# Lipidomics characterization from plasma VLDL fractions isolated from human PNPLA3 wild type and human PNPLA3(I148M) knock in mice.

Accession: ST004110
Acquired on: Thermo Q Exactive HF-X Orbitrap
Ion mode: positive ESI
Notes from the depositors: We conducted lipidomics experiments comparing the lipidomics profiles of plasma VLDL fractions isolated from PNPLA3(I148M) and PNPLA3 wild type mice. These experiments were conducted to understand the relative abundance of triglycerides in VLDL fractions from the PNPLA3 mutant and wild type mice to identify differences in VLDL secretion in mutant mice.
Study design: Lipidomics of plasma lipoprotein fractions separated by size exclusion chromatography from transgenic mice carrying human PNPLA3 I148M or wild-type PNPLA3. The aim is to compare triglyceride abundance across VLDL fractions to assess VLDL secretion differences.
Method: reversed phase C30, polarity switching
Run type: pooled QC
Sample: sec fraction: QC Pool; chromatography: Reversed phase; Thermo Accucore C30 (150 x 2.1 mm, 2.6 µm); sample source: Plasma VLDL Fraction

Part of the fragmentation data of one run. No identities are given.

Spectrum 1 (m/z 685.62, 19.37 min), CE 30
1. 53.59 36
2. 56.32 40
3. 58.20 42
4. 62.85 50
5. 68.08 43
6. 69.04 40
7. 71.02 41
8. 90.53 46
9. 90.59 45
10. 91.57 40
11. 122.32 38
12. 136.53 42
13. 224.92 100
14. 286.09 51
15. 301.49 47
16. 383.10 41
17. 427.38 43
18. 463.51 49
19. 499.29 44
20. 550.55 43

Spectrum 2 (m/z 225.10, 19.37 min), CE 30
1. 50.76 80
2. 52.20 64
3. 62.86 100
4. 67.50 66
5. 67.90 70
6. 68.10 68
7. 73.81 68
8. 73.89 75
9. 74.01 75
10. 77.23 72
11. 88.42 84
12. 199.57 69
13. 219.66 83

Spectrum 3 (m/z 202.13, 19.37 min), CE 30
1. 50.08 78
2. 50.42 75
3. 58.23 69
4. 61.07 80
5. 62.83 76
6. 62.87 82
7. 62.91 77
8. 66.90 70
9. 77.14 92
10. 77.31 84
11. 96.10 82
12. 96.81 80
13. 97.68 80
14. 102.25 83
15. 102.81 98
16. 107.46 100
17. 117.86 81
18. 121.62 77

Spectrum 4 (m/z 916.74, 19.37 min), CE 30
1. 82.53 30
2. 86.81 32
3. 88.89 28
4. 96.15 28
5. 97.87 33
6. 99.60 33
7. 106.06 30
8. 121.90 29
9. 126.37 35
10. 133.68 29
11. 142.65 29
12. 173.66 28
13. 252.32 33
14. 257.37 29
15. 259.00 28
16. 300.78 33
17. 301.48 100
18. 450.58 37
19. 478.91 30
20. 557.03 35
21. 642.87 31
22. 724.37 34

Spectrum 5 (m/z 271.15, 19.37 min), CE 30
1. 57.20 21
2. 58.25 23
3. 62.94 29
4. 63.98 25
5. 64.94 25
6. 65.43 29
7. 65.43 26
8. 65.99 24
9. 68.13 32
10. 68.18 24
11. 68.18 31
12. 70.21 25
13. 71.06 28
14. 93.90 23
15. 107.72 24
16. 142.40 31
17. 158.52 23
18. 159.75 25
19. 162.57 27
20. 179.05 26
21. 222.90 100

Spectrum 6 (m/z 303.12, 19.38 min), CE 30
1. 59.99 13
2. 63.00 11
3. 63.06 12
4. 63.43 12
5. 65.47 19
6. 65.47 17
7. 68.14 14
8. 74.06 14
9. 74.82 14
10. 77.46 14
11. 84.41 15
12. 84.46 15
13. 91.71 17
14. 101.46 13
15. 102.69 14
16. 143.34 13
17. 164.35 15
18. 186.64 13
19. 218.16 16
20. 221.10 100
21. 262.45 13
22. 301.49 28

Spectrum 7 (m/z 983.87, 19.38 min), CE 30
1. 68.26 18
2. 68.28 18
3. 68.28 18
4. 71.03 18
5. 77.31 19
6. 103.33 19
7. 106.71 18
8. 115.02 21
9. 131.40 19
10. 146.63 18
11. 184.95 20
12. 212.70 25
13. 221.95 100
14. 243.14 23
15. 301.49 31
16. 447.18 19
17. 509.73 22
18. 514.05 21
19. 673.87 24
20. 745.32 24
21. 768.78 21
22. 961.50 22

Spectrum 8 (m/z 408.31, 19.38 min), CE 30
1. 58.67 18
2. 63.50 19
3. 76.18 24
4. 84.72 18
5. 84.97 18
6. 96.58 19
7. 100.27 19
8. 112.22 20
9. 115.34 19
10. 118.46 20
11. 123.84 21
12. 152.50 18
13. 165.84 19
14. 220.72 100
15. 220.73 79
16. 232.72 23
17. 246.37 18
18. 301.49 40

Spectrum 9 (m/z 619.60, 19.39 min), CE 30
1. 60.58 27
2. 66.66 28
3. 68.17 37
4. 70.98 38
5. 73.76 29
6. 76.93 30
7. 77.69 28
8. 84.42 28
9. 97.03 29
10. 109.91 33
11. 143.31 34
12. 172.44 27
13. 224.06 100
14. 241.65 31
15. 409.36 33

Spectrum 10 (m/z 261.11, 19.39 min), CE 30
1. 52.40 30
2. 56.39 32
3. 58.79 37
4. 59.92 34
5. 63.49 38
6. 66.44 37
7. 68.78 32
8. 68.98 34
9. 69.55 30
10. 70.94 31
11. 71.42 32
12. 85.32 34
13. 89.21 34
14. 113.09 30
15. 133.37 32
16. 136.92 36
17. 147.93 34
18. 192.67 34
19. 199.37 35
20. 224.05 100
21. 254.57 35

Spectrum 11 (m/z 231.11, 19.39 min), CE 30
1. 55.22 18
2. 58.98 19
3. 60.54 18
4. 62.96 20
5. 65.46 18
6. 65.50 23
7. 65.54 21
8. 74.25 19
9. 77.91 19
10. 80.23 18
11. 102.09 24
12. 102.35 21
13. 109.13 17
14. 133.87 18
15. 136.81 17
16. 175.15 20
17. 179.47 21
18. 218.58 17
19. 220.43 19
20. 222.40 100

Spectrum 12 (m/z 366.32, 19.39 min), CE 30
1. 57.53 23
2. 61.49 24
3. 62.97 23
4. 65.22 22
5. 68.11 29
6. 71.02 27
7. 80.80 23
8. 83.96 24
9. 95.68 23
10. 98.37 26
11. 113.56 25
12. 130.48 25
13. 135.62 23
14. 170.90 25
15. 172.78 23
16. 182.63 29
17. 191.78 22
18. 207.15 28
19. 222.61 100
20. 262.46 22
21. 290.67 27
22. 295.05 26
